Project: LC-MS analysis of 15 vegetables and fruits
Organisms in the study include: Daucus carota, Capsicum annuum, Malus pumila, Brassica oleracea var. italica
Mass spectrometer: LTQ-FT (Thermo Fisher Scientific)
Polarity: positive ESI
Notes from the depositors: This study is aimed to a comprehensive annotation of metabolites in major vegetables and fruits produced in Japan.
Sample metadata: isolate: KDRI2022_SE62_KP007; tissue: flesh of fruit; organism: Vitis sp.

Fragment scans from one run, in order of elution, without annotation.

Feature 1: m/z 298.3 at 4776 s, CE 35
strong (>30%): 280.2 298.4
medium (5-30%): 170.0 239.0 240.1 244.2 257.0 268.2 270.3 278.2 280.9 289.1
weak (<5%): 184.9 195.9 208.1 219.9 242.6 247.0 252.1 261.0 262.9 289.9

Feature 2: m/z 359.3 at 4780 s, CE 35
strong (>30%): 340.5 341.3
medium (5-30%): 247.2 251.2 265.2 315.5 323.3
weak (<5%): 106.0 120.9 196.9 211.1 239.2 253.2 269.1 285.0 300.3 313.3 317.7 336.7 342.2 349.7 350.4

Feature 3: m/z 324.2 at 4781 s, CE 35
strong (>30%): 268.1
weak (<5%): 212.1 306.3

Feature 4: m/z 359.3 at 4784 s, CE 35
strong (>30%): 340.6 341.3
medium (5-30%): 251.2 265.2
weak (<5%): 122.9 150.9 177.2 211.0 261.9 267.2 269.1 271.0 280.3 285.1 289.3 301.0 315.4 323.2 327.4 331.2 342.1 344.6

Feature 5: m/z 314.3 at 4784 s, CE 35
strong (>30%): 296.3
medium (5-30%): 297.2
weak (<5%): 212.1 268.5 270.3 272.7 286.3 295.3 314.3

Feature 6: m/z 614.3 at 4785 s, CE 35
strong (>30%): 303.5 341.1 369.4 407.0 415.5 425.4 434.2 455.2 469.6 484.4 495.2 523.8 540.6 554.3 567.9 572.4 587.9 593.2 595.4 596.3 597.1 605.9

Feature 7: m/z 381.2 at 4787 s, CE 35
strong (>30%): 363.3
weak (<5%): 148.0 171.0 209.1 236.9 261.3 283.3 291.3 293.2 308.6 322.9 335.1 339.9 345.2 364.3 371.9

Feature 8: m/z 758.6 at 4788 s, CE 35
strong (>30%): 241.3 308.9 326.9 393.6 396.4 419.7 429.3 455.4 496.4 502.5 511.3 552.7 555.4 567.5 572.0 577.6 644.6 678.9 694.5 712.4 723.1 730.6

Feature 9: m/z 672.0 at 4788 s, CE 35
strong (>30%): 597.6 625.3 653.3
medium (5-30%): 210.0 237.2 251.2 283.2 369.2 385.5 386.4 407.3 440.4 465.3 467.3 485.3 524.9 563.3 598.5 604.4 613.1 617.9 637.1

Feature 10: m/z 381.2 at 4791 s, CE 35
strong (>30%): 363.2
weak (<5%): 207.1 209.2 233.0 237.2 287.2 290.6 291.2 293.3 305.5 308.8 321.2 322.5 323.4 335.3 339.7 345.0 353.4 364.1 371.8

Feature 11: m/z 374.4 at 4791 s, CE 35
strong (>30%): 326.3 356.4
medium (5-30%): 338.3
weak (<5%): 118.0 122.0 294.5 312.3 327.6 330.4 357.1

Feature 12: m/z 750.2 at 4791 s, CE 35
strong (>30%): 263.1 351.3 371.1 405.4 435.2 443.4 472.4 492.6 507.5 511.7 685.4 690.3 704.3 709.3 731.3 732.0
medium (5-30%): 569.4 692.1 692.7 696.3 714.4 722.9

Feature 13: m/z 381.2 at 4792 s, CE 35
strong (>30%): 365.2
medium (5-30%): 295.2 325.2 341.9
weak (<5%): 131.0 175.1 181.0 223.1 237.1 251.3 267.2 281.3 285.1 287.5 309.2 313.3 321.3 337.1 347.3 359.2 359.9 366.4

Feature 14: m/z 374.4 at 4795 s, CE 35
strong (>30%): 326.4 356.4
medium (5-30%): 122.0 338.4
weak (<5%): 294.3 312.4 357.2

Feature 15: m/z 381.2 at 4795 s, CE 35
strong (>30%): 363.3
weak (<5%): 123.1 181.5 195.2 265.2 276.2 290.8 292.2 293.3 305.3 307.2 309.2 319.2 321.2 323.2 335.2 339.9 364.3 372.1

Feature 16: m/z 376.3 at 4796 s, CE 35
strong (>30%): 327.4 328.4 357.4
medium (5-30%): 122.0 313.1 326.6 339.5 341.0 358.2 359.0 366.9
weak (<5%): 118.0 255.5 310.7 319.4 325.8 330.9 344.6 346.0 355.4 364.3 376.2

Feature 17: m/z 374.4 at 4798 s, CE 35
strong (>30%): 326.4 356.4
medium (5-30%): 122.0 338.4
weak (<5%): 117.9 294.5 312.4 330.5

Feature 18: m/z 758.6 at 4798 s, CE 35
strong (>30%): 319.0 348.3 429.4 476.6 542.5 545.1 586.2 616.9 684.2 687.4 709.5 722.3 740.0 740.8
medium (5-30%): 293.1 321.2 450.4 453.3 502.7 552.5 640.6 679.8

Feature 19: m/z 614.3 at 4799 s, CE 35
strong (>30%): 308.4 321.3 346.2 429.4 491.9 511.6 555.3 556.5 572.2 578.6 579.5 595.6 596.7 605.0
medium (5-30%): 193.2 402.2 482.4 484.5 569.0 586.4 592.3 594.8

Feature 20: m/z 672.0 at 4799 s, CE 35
strong (>30%): 265.6 293.3 365.2 381.0 524.6 525.3 541.3 597.4 612.0 623.9 625.5 653.5
medium (5-30%): 225.3 237.4 267.2 339.0 484.4 485.3 485.9 523.5 636.0 650.4

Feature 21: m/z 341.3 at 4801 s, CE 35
strong (>30%): 325.2
medium (5-30%): 139.9 307.2
weak (<5%): 247.3

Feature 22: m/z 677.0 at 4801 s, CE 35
strong (>30%): 305.4 308.2 312.3 330.3 413.3 425.7 434.3 441.1 461.2 496.7 505.3 517.4 547.6 557.5 619.7 621.5 623.3 630.4 633.0 641.2 658.8 660.4

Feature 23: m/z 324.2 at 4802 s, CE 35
strong (>30%): 268.1
weak (<5%): 212.1

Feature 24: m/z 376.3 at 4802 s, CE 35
strong (>30%): 327.4 357.4
medium (5-30%): 122.3 326.5 328.4 339.8 341.3 358.4 359.3 367.3
weak (<5%): 155.1 175.0 186.0 195.2 225.2 238.0 266.8 313.4 331.2 340.7 345.4 352.2

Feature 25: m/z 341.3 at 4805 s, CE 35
strong (>30%): 325.2
medium (5-30%): 139.9 307.1
weak (<5%): 247.2

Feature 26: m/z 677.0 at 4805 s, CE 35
strong (>30%): 658.5 659.5
medium (5-30%): 237.4 241.1 292.3 337.1 355.3 367.5 385.2 391.5 437.6 454.4 459.2 514.9 563.4 577.5 603.5 619.3 625.3 631.1 641.5 667.8

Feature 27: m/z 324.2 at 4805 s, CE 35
strong (>30%): 268.1
weak (<5%): 212.0

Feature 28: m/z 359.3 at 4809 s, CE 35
strong (>30%): 341.3
medium (5-30%): 251.2 296.4 323.4 340.6
weak (<5%): 109.0 120.9 125.1 190.8 197.1 211.2 225.1 241.1 247.1 255.3 265.3 271.1 283.5 297.5 310.3 315.1 342.2

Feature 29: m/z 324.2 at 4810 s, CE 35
strong (>30%): 268.2
weak (<5%): 212.0 306.1

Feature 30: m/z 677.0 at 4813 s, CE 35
strong (>30%): 212.8 263.3 356.3 363.1 380.4 395.3 473.2 482.4 505.2 529.5 533.8 553.0 573.4 612.1 616.6 617.4 633.7 637.6 640.5 641.4 658.1 659.1

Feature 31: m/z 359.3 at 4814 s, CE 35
strong (>30%): 341.2
medium (5-30%): 251.2 265.3 323.1 340.5
weak (<5%): 110.9 149.1 187.1 210.9 247.4 259.2 271.2 281.3 285.2 295.8 296.4 313.2 315.4 318.3 328.8 344.3 359.4

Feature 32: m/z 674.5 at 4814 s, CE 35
strong (>30%): 539.9 626.5 628.4 652.3 656.4 657.2
medium (5-30%): 267.0 462.4 487.4 507.3 529.3 545.8 557.3 569.7 571.2 580.9 583.5 587.8 608.6 616.1 638.8 642.2

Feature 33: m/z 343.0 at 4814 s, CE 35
strong (>30%): 139.9 324.4 325.3
medium (5-30%): 307.1
weak (<5%): 109.1 111.8 123.1 247.2 248.2 301.2

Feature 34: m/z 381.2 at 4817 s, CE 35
strong (>30%): 363.2
medium (5-30%): 323.3
weak (<5%): 171.2 181.1 245.5 275.1 291.4 305.4 309.2 319.3 321.3 327.6 335.2 338.8 339.9 343.9 345.3 349.1 353.5 364.3 372.2

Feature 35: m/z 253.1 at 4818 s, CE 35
strong (>30%): 151.0 152.0 194.2 226.1 236.1
medium (5-30%): 135.4 156.2 169.2 170.0 176.0 177.9 180.1 197.0 198.1 206.0 218.1 219.3 237.0 239.1 245.3 251.0 253.1

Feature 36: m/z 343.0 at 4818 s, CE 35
strong (>30%): 139.9 307.3 324.4 325.3
weak (<5%): 108.9 112.0 123.1 135.0 159.1 185.0 247.4 306.6

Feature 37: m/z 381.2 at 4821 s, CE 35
strong (>30%): 363.3
weak (<5%): 171.0 223.2 237.3 253.1 281.2 291.0 293.3 305.0 307.4 319.3 321.3 323.2 335.4 339.8 353.2 364.4 372.6

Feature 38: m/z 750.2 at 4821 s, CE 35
strong (>30%): 305.2 402.2 417.6 441.2 468.4 494.5 574.3 590.5 619.5 652.0 659.8 678.4 683.9 731.8 749.9
medium (5-30%): 323.2 326.9 387.0 465.5 583.5 692.8 732.7

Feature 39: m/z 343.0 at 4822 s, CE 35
strong (>30%): 139.9 324.3 325.3
medium (5-30%): 307.1
weak (<5%): 111.9 120.9 123.0 247.3 248.3

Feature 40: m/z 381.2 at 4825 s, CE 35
strong (>30%): 363.3
weak (<5%): 170.8 235.3 247.2 281.2 290.7 293.2 308.7 321.3 323.1 335.2 337.2 339.8 343.6 345.2 364.4

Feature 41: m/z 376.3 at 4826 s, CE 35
strong (>30%): 285.4 315.9 327.0 341.3 346.0 358.5 359.3 367.1
medium (5-30%): 110.7 112.9 195.3 236.2 242.8 255.1 282.8 295.5 311.9 323.1 330.0 331.3 340.3 345.1

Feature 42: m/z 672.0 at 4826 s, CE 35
strong (>30%): 239.3 247.0 309.1 337.1 353.2 363.5 367.8 409.3 417.4 427.4 453.0 493.6 497.5 511.8 533.8 607.4 611.5 625.7 635.2 653.4
medium (5-30%): 441.3 480.4

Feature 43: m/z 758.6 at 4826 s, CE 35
strong (>30%): 418.4 440.3 483.6 488.4 494.4 654.2 684.7 687.5 739.3 740.3
medium (5-30%): 253.1 279.4 281.2 313.5 447.5 453.3 463.3 466.5 552.2 581.1 640.1 727.2

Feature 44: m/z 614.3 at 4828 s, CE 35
strong (>30%): 264.4 341.6 350.1 355.9 401.5 410.1 426.3 454.5 456.5 458.3 464.9 465.6 554.5 555.3 556.2 564.3 568.9 579.4 590.7 595.5 597.3 604.6

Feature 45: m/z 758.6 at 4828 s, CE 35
strong (>30%): 281.1 326.9 336.4 365.3 486.2 543.2 558.1 611.6 629.9 639.5 670.3 684.2 694.6 698.8 714.2 724.6 729.6 739.8 740.7
medium (5-30%): 221.1 325.3 705.1

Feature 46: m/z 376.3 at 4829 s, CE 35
strong (>30%): 327.5 340.9 358.3 359.1
medium (5-30%): 151.1 199.0 211.0 224.2 235.1 237.2 268.1 285.3 291.1 302.4 313.1 330.3 332.7 341.5 349.4 364.7 366.6 376.6

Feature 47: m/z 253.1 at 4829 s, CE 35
strong (>30%): 151.0 151.9 235.7 236.3 239.2
medium (5-30%): 94.9 129.1 162.0 176.0 177.1 180.1 196.1 198.0 206.1 208.1 212.2 218.0 219.3 224.9 226.2 237.3 245.9

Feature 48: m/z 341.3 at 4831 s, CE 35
strong (>30%): 325.2
medium (5-30%): 139.9 307.2
weak (<5%): 108.9 247.4

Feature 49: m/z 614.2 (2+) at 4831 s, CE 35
strong (>30%): 297.3 407.4 415.6 441.0 567.7 570.3 572.9 578.3 592.3 595.6 596.5 597.5
medium (5-30%): 383.4 401.2 464.5 481.3 491.5 510.2 556.5 583.7 605.3 659.7

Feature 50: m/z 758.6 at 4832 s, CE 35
strong (>30%): 280.9 440.7 458.3 503.6 519.4 539.6 552.4 562.8 689.7 691.0 708.4 722.4 724.3 727.4 730.7 736.6 740.0 741.2
medium (5-30%): 347.4 587.8 591.3 707.3

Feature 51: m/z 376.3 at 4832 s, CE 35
strong (>30%): 327.1 332.6 341.3 358.1 359.2
medium (5-30%): 140.8 195.1 197.0 209.1 215.1 265.4 281.1 285.5 299.5 303.3 317.7 328.6 330.1 331.0 332.0 346.3 349.3

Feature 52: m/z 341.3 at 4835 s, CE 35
strong (>30%): 325.2
medium (5-30%): 140.0 307.2
weak (<5%): 123.0 247.2

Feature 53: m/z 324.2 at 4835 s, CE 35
strong (>30%): 268.1
weak (<5%): 212.1 306.2

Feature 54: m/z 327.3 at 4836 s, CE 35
strong (>30%): 310.2
medium (5-30%): 186.1 187.2 214.2 250.2 282.3
weak (<5%): 97.1 109.1 111.0 129.0 136.9 144.0 154.9 155.9 213.3 228.2 237.9 251.7 281.6 292.1 293.2 311.2

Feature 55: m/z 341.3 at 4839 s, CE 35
strong (>30%): 325.2
medium (5-30%): 307.2 324.6
weak (<5%): 122.9 139.9 247.1

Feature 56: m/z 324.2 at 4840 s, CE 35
strong (>30%): 268.2
weak (<5%): 212.1 306.2

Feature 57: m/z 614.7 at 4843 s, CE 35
strong (>30%): 541.5 596.5 597.5
medium (5-30%): 252.9 284.3 353.2 362.5 367.6 375.1 381.1 385.2 399.4 455.6 456.3 527.5 540.2 560.7 565.3 569.5 570.6 572.3 580.5

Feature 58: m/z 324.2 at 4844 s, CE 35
strong (>30%): 268.2
weak (<5%): 212.0 306.3

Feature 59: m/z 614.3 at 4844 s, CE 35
strong (>30%): 233.2 265.1 320.5 385.1 480.3 482.2 554.6 555.5 559.6 568.1 572.4 579.3 581.7 595.9 597.3
medium (5-30%): 276.4 327.4 336.9 365.4 425.3 552.7 556.1

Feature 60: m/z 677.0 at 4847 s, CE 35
strong (>30%): 515.5 589.3 616.4 645.5 658.8 676.8
medium (5-30%): 317.2 355.6 392.1 409.1 412.2 416.2 464.9 475.6 483.1 503.7 513.5 524.8 558.5 633.7 643.4 659.7

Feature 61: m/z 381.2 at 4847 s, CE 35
strong (>30%): 363.2
weak (<5%): 253.3 279.2 291.0 293.2 295.0 321.1 323.2 335.3 337.1 364.2 371.6

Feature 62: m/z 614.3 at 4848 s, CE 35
strong (>30%): 415.4 482.3 528.2 591.2 596.3 597.4
medium (5-30%): 276.8 278.4 280.4 348.9 406.2 457.5 467.3 526.6 546.9 555.3 567.4 568.6 570.0 578.1 579.5 585.2

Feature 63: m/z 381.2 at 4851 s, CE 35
strong (>30%): 363.3
weak (<5%): 156.9 235.2 267.3 287.3 291.2 293.2 303.3 305.5 309.0 321.2 323.3 335.2 351.1 364.5 371.9
